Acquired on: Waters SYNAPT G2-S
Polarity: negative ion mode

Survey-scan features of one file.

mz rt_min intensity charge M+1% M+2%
329.086 1.18 1.3e3 - - -
408.998 1.18 1.1e3 - - -
248.968 1.18 8.0e2 - - -
284.087 1.18 6.5e2 - - -
365.067 1.18 5.5e2 - - -
430.980 1.18 5.3e2 - - -
245.113 1.24 2.4e3 - - -
342.942 1.24 1.6e3 - - -
423.935 1.24 1.4e3 - - -
327.083 1.24 6.8e2 - - -
289.086 1.24 2.7e2 - - -
267.095 1.32 2.0e3 - - -
198.041 1.32 1.6e3 - - -
365.048 1.32 1.6e3 - - -
227.104 1.32 4.8e2 - - -
269.026 1.32 4.6e2 - - -
289.936 1.32 3.4e2 - - -
164.035 1.32 2.4e2 - - -
229.119 1.38 1.9e3 - - -
289.054 1.38 1.2e3 - - -
131.035 1.38 6.6e2 - - -
186.929 1.38 5.5e2 - - -
166.050 1.38 4.7e2 - - -
219.844 1.38 3.7e2 - - -
383.098 1.38 3.0e2 - - -
258.043 1.46 1.9e3 - - -
317.050 1.46 1.5e3 1 18 -
280.991 1.46 7.2e2 - - -
276.055 1.46 6.7e2 - - -
321.017 1.46 5.4e2 - - -
154.928 1.46 3.3e2 - - -
354.939 1.46 2.8e2 - - -
133.051 1.52 1.9e3 - - -
152.071 1.52 1.8e3 - - -
267.072 1.52 1.2e3 - - -
141.019 1.57 1.7e3 - - -
135.031 1.57 1.5e3 - - -
129.056 1.57 1.2e3 - - -
103.040 1.57 1.1e3 - - -
163.026 1.57 7.3e2 - - -
222.030 1.57 4.9e2 - - -
503.069 1.65 1.1e3 - - -
143.035 1.65 1.1e3 - - -
232.058 1.65 1.1e3 - - -
205.071 1.65 4.7e2 - - -
187.109 1.71 2.0e3 - - -
386.998 1.71 1.5e3 - - -
287.075 1.71 1.4e3 - - -
405.100 1.71 1.4e3 - - -
213.088 1.71 1.4e3 - - -
196.059 1.71 5.6e2 - - -
115.040 1.79 1.5e3 - - -
203.996 1.79 1.5e3 - - -
185.044 1.79 1.1e3 - - -
371.054 1.85 2.3e3 - - -
171.066 1.85 1.3e3 - - -
229.071 1.85 1.2e3 - - -
232.083 1.93 2.4e3 - - -
231.087 1.93 2.1e3 - - -
445.096 1.93 2.0e3 - - -
481.096 1.93 2.0e3 - - -
299.034 1.93 1.7e3 - - -
157.014 1.93 1.2e3 - - -
246.007 1.99 2.2e3 - - -
189.076 1.99 2.1e3 - - -
389.106 1.99 2.1e3 - - -
333.080 1.99 2.0e3 - - -
116.071 1.99 1.9e3 - - -
355.063 1.99 1.7e3 - - -
124.040 1.99 1.7e3 - - -
354.081 1.99 1.5e3 - - -
161.081 1.99 1.4e3 - - -
275.112 1.99 1.3e3 - - -
314.134 1.99 1.3e3 - - -
227.055 1.99 9.6e2 - - -
429.101 2.05 2.5e3 - - -
393.137 2.05 2.3e3 - - -
401.106 2.05 2.1e3 - - -
391.122 2.05 1.8e3 - - -
290.067 2.05 1.7e3 - - -
559.073 2.05 1.7e3 - - -
345.115 2.05 1.3e3 - - -
443.116 2.05 1.1e3 - - -
445.132 2.05 9.2e2 - - -
447.184 2.13 2.4e3 - - -
169.014 2.13 2.2e3 - - -
129.055 2.13 2.1e3 - - -
565.114 2.13 2.0e3 - - -
337.054 2.13 2.0e3 - - -
417.137 2.13 1.7e3 - - -
387.090 2.13 1.6e3 - - -
309.118 2.13 1.4e3 - - -
349.131 2.13 1.2e3 - - -
251.056 2.13 8.2e2 - - -
278.105 2.13 6.3e2 - - -
326.086 2.19 2.2e3 - - -
228.087 2.19 2.1e3 - - -
419.153 2.19 1.8e3 - - -
239.056 2.19 1.6e3 - - -
195.029 2.19 1.5e3 - - -
404.163 2.19 1.4e3 - - -
201.076 2.19 1.2e3 - - -
333.117 2.27 2.3e3 - - -
225.076 2.27 2.1e3 - - -
169.050 2.27 1.9e3 - - -
190.051 2.27 1.8e3 - - -
191.034 2.27 1.4e3 - - -
381.080 2.27 1.3e3 - - -
391.159 2.27 1.3e3 - - -
429.138 2.27 1.2e3 - - -
348.110 2.33 1.8e3 - - -
203.092 2.33 1.6e3 - - -
355.048 2.33 1.4e3 - - -
185.082 2.33 8.3e2 - - -
332.116 2.47 2.0e3 - - -
331.012 2.47 1.6e3 - - -
301.001 2.47 1.6e3 - - -
262.073 2.47 1.2e3 - - -
329.159 2.47 1.2e3 - - -
596.140 2.47 1.1e3 - - -
333.153 2.47 1.0e3 - - -
219.064 2.53 2.2e3 - - -
153.092 2.53 2.2e3 - - -
389.142 2.53 1.2e3 - - -
231.032 2.53 8.7e2 - - -
242.103 2.53 8.6e2 - - -
418.179 2.53 8.4e2 - - -
431.190 2.61 2.0e3 - - -
425.107 2.61 1.7e3 - - -
330.137 2.61 1.3e3 - - -
457.169 2.61 1.3e3 - - -
253.071 2.61 1.1e3 - - -
391.063 2.61 9.8e2 - - -
389.084 2.67 2.2e3 - - -
177.056 2.67 2.0e3 - - -
245.139 2.67 1.9e3 - - -
305.105 2.67 1.7e3 - - -
477.103 2.67 1.7e3 - - -
393.174 2.67 1.3e3 - - -
195.103 2.67 1.2e3 - - -
449.146 2.67 7.0e2 - - -
451.121 2.67 5.5e2 - - -
285.006 2.75 2.1e3 - - -
331.102 2.75 1.8e3 - - -
307.139 2.75 1.5e3 - - -
453.137 2.75 9.9e2 - - -
221.080 2.81 2.2e3 - - -
441.175 2.81 1.4e3 - - -
407.096 2.81 1.2e3 - - -
481.131 2.81 1.0e3 - - -
375.165 2.81 7.5e2 - - -
109.030 2.89 2.5e3 - - -
308.116 2.89 2.3e3 - - -
103.004 2.89 1.8e3 - - -
254.996 2.89 1.6e3 - - -
197.118 2.89 1.5e3 - - -
467.152 2.89 1.2e3 - - -
330.100 2.89 8.8e2 - - -
320.116 3.01 1.9e3 - - -
111.081 3.01 1.8e3 - - -
195.050 3.01 1.6e3 - - -
345.118 3.09 2.2e3 - - -
237.124 3.15 2.1e3 - - -
224.062 3.15 8.5e2 - - -
285.006 3.23 2.4e3 - - -
331.138 3.23 2.1e3 - - -
147.045 3.23 2.1e3 - - -
495.181 3.23 2.0e3 - - -
213.112 3.23 1.7e3 - - -
409.112 3.23 1.6e3 - - -
315.180 3.23 1.4e3 - - -
256.118 3.23 1.4e3 - - -
301.164 3.23 1.3e3 - - -
402.183 3.23 1.3e3 - - -
223.096 3.23 1.3e3 - - -
327.017 3.23 1.1e3 - - -
293.100 3.23 9.5e2 - - -
279.085 3.23 8.5e2 - - -
357.081 3.23 7.4e2 - - -
295.115 3.23 7.0e2 - - -
423.126 3.23 6.3e2 - - -
172.991 3.23 5.6e2 - - -
131.035 3.23 4.2e2 - - -
371.131 3.29 2.4e3 - - -
203.070 3.29 2.4e3 - - -
275.022 3.29 2.3e3 - - -
333.136 3.29 2.0e3 - - -
346.131 3.29 1.9e3 1 36 -
303.108 3.29 1.7e3 - - -
299.160 3.29 1.7e3 - - -
333.190 3.29 1.2e3 - - -
355.100 3.29 1.0e3 - - -
355.175 3.29 8.5e2 - - -
309.100 3.29 5.0e2 - - -
444.157 3.29 4.8e2 - - -
429.135 3.37 2.4e3 - - -
149.060 3.37 1.0e3 - - -
393.117 3.37 9.0e2 - - -
265.144 3.37 5.2e2 - - -
247.060 3.37 4.5e2 - - -
461.072 3.43 1.6e3 - - -
303.097 3.43 1.4e3 - - -
271.027 3.43 1.1e3 - - -
406.179 3.43 6.2e2 - - -
477.135 3.43 4.7e2 - - -
235.060 3.43 4.3e2 - - -
229.107 3.49 2.2e3 - - -
199.133 3.49 2.0e3 - - -
298.072 3.49 2.0e3 - - -
162.023 3.49 1.6e3 - - -
332.118 3.49 1.5e3 - - -
251.090 3.49 1.3e3 - - -
497.189 3.49 1.1e3 - - -
303.053 3.49 8.8e2 - - -
291.086 3.49 8.1e2 - - -
181.123 3.49 8.1e2 - - -
307.115 3.49 8.0e2 - - -
359.169 3.49 5.5e2 - - -
451.120 3.57 2.3e3 - - -
477.174 3.57 1.9e3 - - -
209.081 3.57 1.8e3 - - -
313.164 3.57 1.6e3 - - -
239.091 3.57 1.1e3 - - -
419.095 3.57 8.1e2 - - -
481.101 3.57 5.6e2 - - -
448.190 3.57 4.8e2 - - -
321.132 3.57 3.5e2 - - -
407.190 3.63 2.0e3 1 24 -
313.037 3.63 1.8e3 - - -
493.165 3.63 8.3e2 - - -
345.116 3.63 7.8e2 - - -
163.075 3.63 7.6e2 - - -
191.071 3.63 7.2e2 - - -
349.185 3.63 6.4e2 - - -
205.087 3.63 5.4e2 - - -
241.144 3.63 4.5e2 - - -
407.096 3.71 9.0e2 - - -
151.076 3.71 7.1e2 - - -
137.061 3.71 5.5e2 - - -
285.170 3.76 2.0e3 - - -
347.169 3.76 1.8e3 - - -
297.169 3.76 1.2e3 - - -
455.189 3.76 1.0e3 - - -
217.049 3.76 9.7e2 - - -
318.136 3.76 9.1e2 - - -
403.231 3.76 7.0e2 - - -
247.096 3.76 5.6e2 - - -
233.081 3.76 5.0e2 - - -
381.152 3.76 4.0e2 - - -
393.062 3.84 2.4e3 - - -
392.181 3.84 1.2e3 - - -
317.159 3.84 9.7e2 - - -
419.154 3.84 9.5e2 - - -
235.097 3.84 9.3e2 - - -
245.081 3.84 6.6e2 - - -
387.236 3.84 6.2e2 - - -
389.178 3.84 5.1e2 - - -
273.007 3.90 2.3e3 - - -
253.106 3.90 2.0e3 - - -
467.116 3.90 8.4e2 - - -
213.113 3.90 7.7e2 - - -
479.151 3.90 6.2e2 - - -
515.207 3.90 6.0e2 - - -
146.961 3.90 5.1e2 - - -
731.229 3.90 4.8e2 - - -
473.163 3.90 3.8e2 - - -
503.116 3.90 3.2e2 - - -
549.117 3.96 2.3e3 - - -
305.100 3.96 2.1e3 - - -
297.098 3.96 2.0e3 - - -
461.201 3.96 9.4e2 - - -
513.194 3.96 6.6e2 - - -
319.079 3.96 5.2e2 - - -
457.205 3.96 3.1e2 - - -
495.107 4.04 2.3e3 - - -
431.152 4.04 2.2e3 - - -
281.102 4.04 2.0e3 - - -
187.133 4.04 2.0e3 - - -
267.120 4.04 2.0e3 - - -
357.116 4.04 1.7e3 - - -
541.263 4.04 1.5e3 - - -
483.186 4.04 1.3e3 - - -
297.132 4.04 7.6e2 - - -
114.028 4.04 5.7e2 - - -
205.049 4.04 5.5e2 - - -
103.004 4.04 4.5e2 - - -
409.149 4.04 3.3e2 - - -
391.141 4.04 3.2e2 - - -
201.022 4.10 1.8e3 - - -
179.071 4.10 1.3e3 - - -
231.051 4.10 1.0e3 - - -
407.133 4.10 8.7e2 - - -
195.103 4.10 7.5e2 - - -
149.061 4.10 7.5e2 - - -
519.147 4.10 7.2e2 - - -
497.105 4.10 4.4e2 - - -
217.144 4.18 1.6e3 - - -
295.116 4.18 7.5e2 - - -
348.146 4.18 6.7e2 - - -
547.100 4.18 5.4e2 - - -
162.023 4.18 2.9e2 - - -
427.156 4.24 1.8e3 - - -
331.174 4.24 8.3e2 - - -
387.128 4.24 8.0e2 - - -
400.130 4.24 7.5e2 - - -
397.148 4.24 7.0e2 - - -
375.164 4.32 2.4e3 - - -
343.084 4.32 2.2e3 - - -
540.208 4.32 1.6e3 - - -
279.122 4.32 1.5e3 - - -
322.131 4.32 1.0e3 - - -
443.172 4.32 5.6e2 - - -
454.140 4.32 4.2e2 - - -
539.246 4.37 2.5e3 1 37 -
242.995 4.37 1.4e3 - - -
271.026 4.37 1.2e3 - - -
310.106 4.37 1.1e3 - - -
235.096 4.37 1.0e3 - - -
621.220 4.37 4.8e2 - - -
455.188 4.43 2.4e3 - - -
421.110 4.43 2.2e3 - - -
279.084 4.43 1.5e3 - - -
249.078 4.43 1.0e3 - - -
311.025 4.43 8.8e2 - - -
399.163 4.43 6.4e2 - - -
318.137 4.51 1.3e3 - - -
441.136 4.51 1.3e3 1 20 -
289.108 4.51 8.9e2 - - -
499.177 4.51 4.1e2 - - -
453.136 4.57 1.9e3 - - -
209.118 4.57 1.2e3 - - -
443.152 4.57 1.2e3 - - -
259.118 4.57 7.6e2 - - -
301.164 4.57 6.0e2 - - -
417.173 4.57 3.4e2 - - -
411.200 4.65 2.5e3 - - -
334.131 4.65 1.3e3 - - -
157.013 4.65 8.1e2 - - -
199.134 4.65 6.9e2 - - -
376.167 4.65 5.9e2 - - -
111.009 4.65 5.3e2 - - -
491.211 4.71 1.7e3 - - -
574.193 4.71 1.2e3 - - -
423.164 4.71 1.1e3 - - -
247.074 4.71 9.3e2 - - -
253.144 4.71 7.4e2 - - -
395.189 4.71 6.3e2 - - -
309.099 4.71 6.3e2 - - -
619.204 4.71 4.8e2 - - -
277.165 4.79 1.5e3 - - -
453.169 4.79 9.4e2 - - -
254.925 4.79 4.8e2 - - -
495.145 4.85 2.3e3 - - -
231.124 4.85 2.0e3 - - -
285.079 4.85 2.0e3 - - -
563.130 4.85 1.1e3 - - -
151.923 4.85 6.6e2 - - -
395.132 4.85 4.5e2 - - -
273.170 4.91 2.1e3 - - -
490.075 4.91 1.8e3 - - -
449.201 4.91 1.7e3 - - -
367.136 4.91 1.4e3 - - -
405.110 4.91 1.2e3 - - -
281.139 4.91 5.4e2 - - -
257.174 4.99 1.7e3 - - -
541.262 4.99 1.5e3 - - -
201.113 4.99 1.4e3 - - -
287.149 4.99 1.1e3 - - -
501.194 4.99 5.9e2 - - -
341.031 4.99 4.5e2 - - -
376.171 4.99 4.4e2 - - -
291.122 4.99 3.8e2 - - -
393.237 5.04 2.2e3 - - -
255.123 5.04 1.9e3 - - -
399.183 5.04 1.4e3 - - -
293.104 5.04 1.3e3 - - -
421.220 5.04 6.9e2 - - -
313.038 5.04 5.3e2 - - -
333.190 5.04 5.0e2 - - -
262.111 5.04 4.3e2 - - -
149.907 5.04 3.7e2 - - -
359.170 5.04 3.5e2 - - -
365.885 5.04 2.7e2 - - -
267.160 5.12 1.4e3 - - -
371.134 5.12 1.2e3 - - -
183.102 5.12 1.2e3 - - -
429.166 5.12 1.2e3 - - -
130.966 5.12 9.1e2 - - -
101.941 5.12 8.7e2 - - -
211.133 5.12 7.3e2 - - -
187.096 5.12 4.3e2 - - -
310.929 5.12 3.9e2 - - -
401.179 5.18 1.6e3 - - -
137.097 5.18 1.6e3 - - -
447.185 5.18 1.5e3 - - -
181.087 5.18 9.7e2 - - -
151.923 5.18 6.8e2 - - -
389.169 5.18 4.0e2 - - -
339.865 5.18 3.3e2 - - -
473.160 5.26 1.1e3 - - -
